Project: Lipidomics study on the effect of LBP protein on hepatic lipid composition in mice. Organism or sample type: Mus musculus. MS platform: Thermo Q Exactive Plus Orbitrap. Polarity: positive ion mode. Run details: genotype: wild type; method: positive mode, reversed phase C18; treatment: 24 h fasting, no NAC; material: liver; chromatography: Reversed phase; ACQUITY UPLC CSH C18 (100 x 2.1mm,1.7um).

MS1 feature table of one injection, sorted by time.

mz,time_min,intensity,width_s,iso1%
492.4039,6.85,1.1e6,25,35
866.5882,6.85,1.0e6,12,60
820.5468,6.87,1.5e6,10,-
579.4012,6.87,1.2e6,7,41
796.5485,6.87,9.4e5,8,43
469.3281,6.87,8.9e5,22,33
574.4460,6.87,8.3e5,7,37
876.5588,6.87,7.2e5,8,54
822.5663,6.89,2.3e6,8,53
864.5732,6.91,1.5e6,11,54
608.4648,6.94,2.9e6,8,36
762.5271,6.94,1.1e6,11,45
1372.7931,6.94,6.8e5,8,72
573.4867,6.94,6.4e5,14,38
900.5499,6.96,3.3e6,7,59
450.4297,6.96,2.9e6,7,29
495.4878,6.96,1.7e6,7,36
472.4119,6.96,1.4e6,6,32
551.5502,6.96,8.9e5,6,36
476.4455,6.96,7.4e5,7,-
916.5240,6.96,5.2e5,7,67
494.4671,6.96,5.2e5,7,27
728.5217,6.98,5.0e6,7,50
776.5190,6.98,4.5e6,15,48
902.8142,6.98,2.1e6,71,58
904.8285,6.98,1.2e6,70,54
926.8144,6.98,1.0e6,70,66
816.5523,6.98,1.0e6,7,48
812.5435,6.98,9.5e5,8,56
442.3531,6.98,9.3e5,7,30
928.8296,6.98,9.1e5,65,65
924.7991,6.98,7.1e5,59,61
792.4918,6.98,6.2e5,7,-
826.5341,7.01,6.4e6,8,-
786.5053,7.01,2.5e6,7,51
842.5081,7.01,1.1e6,8,-
750.5038,7.01,8.7e5,7,39
802.5941,7.01,7.2e5,8,47
716.5217,7.03,6.3e5,9,41
790.5348,7.03,5.4e5,8,-
556.5288,7.07,1.0e7,7,37
578.5110,7.07,5.5e5,6,-
794.5298,7.10,8.4e6,7,43
840.5724,7.10,1.9e6,13,52
810.5023,7.10,1.0e6,7,42
736.4901,7.10,5.5e5,11,47
614.4999,7.10,5.4e5,5,46
800.5177,7.12,8.9e6,7,48
814.5576,7.12,4.7e6,8,52
541.5657,7.12,2.8e6,8,40
797.5310,7.12,1.5e6,8,-
361.2727,7.12,1.3e6,8,23
816.4918,7.12,1.0e6,7,69
842.5874,7.12,1.0e6,16,51
697.5257,7.12,8.5e5,7,51
675.5429,7.14,6.8e6,8,45
726.5061,7.14,5.5e5,11,58
599.5028,7.16,1.1e7,7,40
771.5163,7.16,5.2e6,7,-
822.5625,7.16,3.2e6,7,55
793.4964,7.16,2.5e6,7,-
883.5312,7.16,2.5e6,7,57
816.5738,7.16,2.1e6,7,45
600.4631,7.16,1.3e6,12,49
366.3722,7.16,1.1e6,7,-
791.5505,7.16,8.4e5,5,-
815.4800,7.16,5.3e5,5,-
900.5574,7.19,1.0e7,8,50
623.5029,7.19,4.2e6,7,44
818.5080,7.19,1.8e6,7,62
905.5125,7.19,7.4e5,7,69
1551.0585,7.19,6.8e5,5,112
904.5546,7.19,6.6e5,7,-
462.1459,7.21,8.5e5,9,48
1561.1006,7.21,7.8e5,5,62
870.5194,7.21,7.4e5,4,-
798.5639,7.23,4.6e6,9,52
752.5211,7.23,2.4e6,8,46
766.5366,7.23,2.0e6,8,41
678.5064,7.23,1.5e6,8,29
1634.1136,7.23,7.9e5,5,-
640.5151,7.23,7.8e5,9,47
836.5206,7.25,1.3e7,8,55
213.6386,7.25,1.3e6,6,-
892.5229,7.25,1.1e6,8,59
1584.0947,7.25,1.1e6,8,119
748.5476,7.25,1.1e6,5,-
213.8896,7.25,7.7e5,6,-
1228.8081,7.25,6.1e5,5,-
876.5497,7.28,7.6e6,8,53
201.1348,7.28,3.3e6,8,-
842.5079,7.28,2.5e6,12,45
201.1408,7.28,2.2e6,7,-
1608.0968,7.28,2.2e6,5,107
201.3856,7.28,1.6e6,8,-
1658.1116,7.28,1.4e6,5,116
894.5224,7.28,1.3e6,9,-
201.3915,7.28,1.0e6,8,-
1577.0774,7.28,8.7e5,7,84
213.6451,7.28,7.9e5,6,-
848.5842,7.28,7.9e5,9,58
851.5415,7.28,5.3e5,5,-
339.2885,7.30,5.1e6,7,25
337.2728,7.30,4.6e6,8,18
773.5288,7.30,4.4e6,5,34
723.5396,7.30,1.5e6,7,-
795.5130,7.30,1.3e6,5,-
926.5730,7.30,1.2e6,5,42
650.4778,7.30,9.6e5,5,-
818.5883,7.30,8.9e5,7,54
776.5771,7.30,5.2e5,9,-
762.5027,7.32,2.3e6,8,52
851.5961,7.32,8.5e5,7,-
880.5831,7.34,3.0e6,7,60
894.5473,7.34,8.8e5,7,-
1316.0463,7.34,6.6e5,8,87
534.4846,7.36,7.1e5,5,-
705.5538,7.39,7.8e5,7,46
269.2105,7.39,6.6e5,323,-
776.5192,7.41,4.7e6,6,48
728.5213,7.41,4.3e6,9,46
736.4906,7.43,5.2e6,6,48
743.5390,7.43,6.3e5,6,-
704.5216,7.45,4.6e6,13,38
881.5125,7.45,4.2e6,8,56
795.5151,7.45,3.7e6,6,55
617.5140,7.45,1.0e6,8,-
712.4891,7.45,7.4e5,4,-
817.4952,7.45,6.4e5,5,-
622.5032,7.45,5.8e5,5,-
768.5514,7.47,9.2e6,8,47
623.5032,7.47,7.2e6,8,44
889.6304,7.47,5.5e6,5,49
1138.7534,7.47,4.1e6,5,58
1735.0814,7.47,3.1e6,5,81
383.3300,7.47,2.6e6,6,29
219.1360,7.47,1.5e6,6,-
313.2728,7.47,1.4e6,9,-
842.5881,7.47,1.0e6,11,-
219.1425,7.47,8.4e5,8,-
911.6147,7.47,8.3e5,5,-
760.5794,7.47,7.2e5,4,-
960.6525,7.47,6.0e5,5,-
1689.0925,7.49,3.1e6,6,122
1718.0564,7.49,2.6e6,5,115
905.5896,7.49,2.6e6,13,33
698.4983,7.49,2.2e6,5,-
790.5358,7.49,1.4e6,5,-
219.3870,7.49,7.7e5,5,-
1626.0773,7.49,6.7e5,5,-
207.6386,7.51,9.9e6,7,15
1660.1277,7.51,8.1e6,6,114
207.6449,7.51,6.0e6,7,14
207.8893,7.51,5.3e6,7,-
738.5068,7.51,4.7e6,6,49
207.8956,7.51,3.0e6,7,-
850.5954,7.51,2.7e6,8,32
874.6058,7.51,2.0e6,6,47
830.1320,7.51,1.2e6,6,-
822.5623,7.51,1.1e6,19,-
680.4792,7.51,6.6e5,51,-
770.5303,7.53,1.7e6,5,-
873.7729,7.53,7.8e5,26,-
393.3379,7.53,7.7e5,6,-
840.5709,7.56,2.9e6,6,44
301.2251,7.56,2.2e6,9,-
1622.0288,7.56,1.3e6,6,-
808.5108,7.58,1.0e7,28,47
802.5344,7.58,7.3e6,12,48
1610.1125,7.58,5.1e6,7,86
838.5583,7.58,4.0e6,6,53
1542.0500,7.58,3.3e6,4,78
1592.0659,7.58,2.7e6,5,97
826.5942,7.58,2.4e6,12,68
649.5189,7.58,1.7e6,6,-
621.4873,7.58,1.7e6,6,-
920.5622,7.58,1.2e6,6,-
816.5730,7.58,1.1e6,5,-
642.5291,7.58,7.3e5,6,-
885.5460,7.59,1.1e7,7,49
742.5366,7.59,8.8e6,6,41
1560.0954,7.59,4.2e6,7,102
626.4775,7.59,4.1e6,6,29
824.5818,7.59,2.3e6,12,44
930.6061,7.59,1.8e6,6,-
1648.0479,7.59,1.7e6,5,-
1634.1124,7.59,1.6e6,9,95
908.5308,7.59,8.1e5,9,-
838.5994,7.59,6.3e5,16,-
1584.0976,7.62,3.1e6,6,90
201.1347,7.62,3.0e6,6,-
1510.0813,7.62,2.5e6,6,88
201.3856,7.62,1.7e6,6,-
1566.0514,7.62,1.4e6,7,92
1639.0730,7.62,1.0e6,6,86
1597.0277,7.62,9.3e5,5,91
835.5309,7.64,1.3e7,7,48
752.5195,7.64,8.4e6,8,41
798.5622,7.64,4.6e6,6,43
1534.0815,7.64,2.4e6,5,-
201.1407,7.64,1.9e6,7,-
727.5746,7.64,1.7e6,6,-
594.4853,7.64,1.2e6,7,-
1608.0966,7.64,1.2e6,5,-
201.3913,7.64,9.8e5,7,-
1615.0753,7.64,8.8e5,7,110
842.5079,7.64,8.6e5,6,-
826.5342,7.66,5.3e6,8,49
857.5143,7.66,1.7e6,6,-
802.5900,7.66,7.1e5,10,-
1208.7952,7.70,1.1e6,6,-
818.5065,7.70,7.9e5,10,-
814.5326,7.72,7.2e6,5,42
800.5780,7.72,3.2e6,9,46
650.5358,7.72,1.6e6,5,64
894.5478,7.72,1.4e6,5,-
1572.0998,7.72,1.0e6,5,-
906.6009,7.72,8.1e5,5,-
549.4863,7.72,7.4e5,5,-
835.6019,7.74,1.7e6,5,-
786.5611,7.74,1.1e6,6,-
883.5282,7.74,8.4e5,5,-
1548.0970,7.76,3.5e6,5,77
712.4911,7.76,1.9e6,6,-
794.5089,7.76,1.5e6,7,-
711.5395,7.76,8.9e5,5,-
544.3387,7.76,8.0e5,28,-
269.2102,7.76,5.3e5,9,-
1512.0968,7.78,1.3e7,5,85
601.5184,7.78,1.3e7,7,40
599.5029,7.78,1.0e7,8,44
861.5468,7.78,6.2e6,7,41
771.5150,7.78,4.0e6,7,39
1486.0810,7.78,1.2e6,5,-
1617.0869,7.78,1.1e6,6,112
856.5825,7.80,1.1e7,9,57
784.5120,7.80,1.0e7,15,47
1544.0658,7.80,5.0e6,9,-
1210.8097,7.80,3.0e6,6,62
1546.0727,7.80,2.5e6,8,-
721.5840,7.80,2.5e6,6,-
767.5403,7.80,1.5e6,9,-
201.6386,7.82,1.2e7,6,-
1594.0825,7.82,7.9e6,6,106
201.6446,7.82,7.4e6,7,-
201.8893,7.82,6.0e6,6,-
201.8954,7.82,3.7e6,8,-
1576.0327,7.82,2.4e6,6,-
647.5035,7.82,2.3e6,8,41
202.1404,7.82,1.4e6,9,-
844.5223,7.82,1.3e6,10,79
806.1466,7.82,1.2e6,8,-
828.5491,7.83,1.2e7,13,49
1586.1125,7.83,7.2e6,7,110
301.2231,7.83,3.8e6,11,-
301.2321,7.83,2.0e6,8,-
1536.0972,7.85,7.0e6,9,89
1545.0680,7.85,4.7e6,9,-
814.5588,7.85,3.6e6,7,55
1568.0646,7.85,2.6e6,10,86
785.5892,7.85,9.9e5,5,-
834.5259,7.85,8.4e5,25,-
756.6165,7.87,5.1e6,12,-
802.5342,7.87,4.7e6,9,54
478.4607,7.87,1.7e6,5,-
628.4935,7.87,1.5e6,5,-
760.4864,7.87,1.3e6,5,-
1567.0536,7.87,1.2e6,9,-
842.5889,7.89,3.9e6,7,36
1518.0486,7.89,2.7e6,7,77
1494.0485,7.89,2.6e6,5,98
597.4877,7.89,1.7e6,6,-
784.5516,7.89,1.5e6,9,-
389.3035,7.89,1.0e6,5,-
1503.0598,7.94,1.9e6,3,86
875.7866,7.94,8.7e5,23,-
726.5298,7.95,1.2e7,5,48
681.4718,7.95,4.7e6,5,50
769.4970,7.95,2.6e6,6,45
688.4904,7.95,2.0e6,7,-
621.4874,7.95,1.4e6,8,-
979.6363,7.95,1.1e6,9,-
898.7839,7.95,1.1e6,20,-
1553.0733,7.95,1.1e6,5,123
648.5191,7.95,1.0e6,5,-
742.5366,7.95,8.4e5,15,-
356.3334,7.95,8.1e5,7,-
584.5596,7.97,1.9e6,8,-
718.5373,7.99,3.3e6,7,29
1529.0741,7.99,2.6e6,6,100
814.5740,7.99,1.7e6,5,-
313.2727,7.99,9.3e5,21,-
837.5449,7.99,6.5e5,19,-
1538.1120,8.01,9.6e6,7,95
601.5183,8.01,9.3e6,10,45
719.5688,8.01,7.2e6,7,51
1588.1250,8.01,4.7e6,8,87
783.6383,8.01,3.7e6,6,-
1571.0876,8.01,2.1e6,7,58
628.4931,8.01,1.4e6,8,-
1576.1150,8.01,1.4e6,5,-
840.6199,8.01,9.4e5,11,-
383.3294,8.01,6.9e5,17,-
790.5597,8.03,1.2e7,9,49
783.4611,8.03,1.6e6,7,-
1550.1131,8.05,5.5e6,6,102
773.5309,8.05,3.5e6,9,38
857.5864,8.05,2.2e6,11,-
810.5998,8.05,1.6e6,9,47
844.5837,8.05,1.4e6,7,-
1555.0906,8.05,1.3e6,9,110
734.5767,8.05,1.1e6,6,-
890.5730,8.07,1.3e7,7,53
613.5182,8.07,7.4e6,7,49
602.4775,8.07,5.4e6,7,55
873.5458,8.07,5.0e6,7,42
820.5235,8.07,3.0e6,11,48
826.5955,8.07,2.4e6,11,45
824.5780,8.07,1.3e6,6,-
652.4933,8.09,1.3e7,6,43
1238.8416,8.09,3.8e6,4,94
850.5940,8.09,1.1e6,13,-
520.3386,8.09,6.8e5,7,-
736.4892,8.09,6.6e5,6,-
678.5087,8.11,8.6e6,5,44
814.5353,8.11,4.2e6,7,51
854.5663,8.11,2.1e6,6,-
663.4532,8.11,1.6e6,10,41
882.5991,8.13,6.3e6,6,49
816.5882,8.13,5.8e6,5,51
339.2885,8.13,5.1e6,7,22
792.5735,8.13,4.7e6,6,-
775.5467,8.13,2.5e6,5,-
1546.0793,8.13,2.3e6,11,86
740.5573,8.13,2.1e6,5,55
900.7973,8.13,1.1e6,17,-
876.7965,8.13,9.5e5,7,-
902.8128,8.13,8.0e5,20,-
1528.0347,8.13,6.8e5,5,-
573.4868,8.13,5.6e5,6,-
623.5040,8.15,1.8e6,11,-
1400.8214,8.15,6.6e5,5,69
858.5985,8.17,2.3e6,8,-
822.5967,8.17,1.2e6,8,-
871.5685,8.17,9.1e5,5,-
597.4858,8.17,8.9e5,5,-
1538.1129,8.19,7.8e6,6,91
1535.0795,8.19,3.9e6,5,56
1520.0664,8.19,3.7e6,7,89
1494.0514,8.19,3.7e6,5,111
791.5356,8.19,2.8e6,6,-
794.5088,8.19,2.6e6,5,48
1524.0906,8.19,2.0e6,6,-
1533.0711,8.19,1.3e6,5,-
627.5361,8.19,1.2e6,6,-
674.5351,8.19,6.8e5,5,-
1500.0986,8.21,9.4e6,5,85
703.5743,8.21,3.6e6,6,41
578.4767,8.21,2.1e6,5,-
570.5459,8.21,1.3e6,5,-
1550.1115,8.25,1.1e7,5,91
835.5741,8.25,6.6e6,4,-
1571.0829,8.25,2.4e6,8,-
403.0264,8.30,4.1e6,7,60
812.7461,8.30,3.0e6,4,-
403.2773,8.31,3.9e6,7,-
807.1599,8.31,3.3e6,5,-
403.5426,8.31,1.9e6,5,-
301.2276,8.32,6.2e6,5,-
202.3915,8.32,1.7e6,10,-
806.6827,8.33,1.3e7,9,54
806.7076,8.33,7.5e6,8,-
805.0967,8.33,3.3e6,3,-
806.9581,8.33,3.1e6,3,-
765.5212,8.33,2.1e6,2,-
927.5770,8.34,2.4e6,4,-
1546.0827,8.36,5.3e6,2,77
768.5513,8.36,2.3e6,3,-
1718.1282,8.36,2.2e6,1,-
604.4955,8.36,1.5e6,1,-
926.5746,8.36,4.0e6,8,-
651.5354,8.36,3.7e6,5,-
772.5728,8.36,2.6e6,12,-
812.7472,8.36,2.0e6,1,-
928.5856,8.36,8.6e6,5,42
714.5062,8.36,4.1e6,3,48
911.5631,8.37,2.4e6,4,-
771.5730,8.38,8.5e6,15,-
1702.1233,8.38,5.0e6,4,95
1576.1273,8.38,2.4e6,15,-
1729.1411,8.42,1.7e6,9,-
208.1488,8.42,9.5e6,7,16
208.3931,8.42,7.4e6,7,-
1535.1472,8.42,6.4e6,6,108
208.3995,8.42,4.9e6,7,-
1513.0980,8.42,4.6e6,5,-
1577.1304,8.42,2.6e6,8,-
1602.1410,8.42,2.0e6,7,-
409.7819,8.42,1.6e6,7,-
369.3507,8.43,5.7e6,11,25
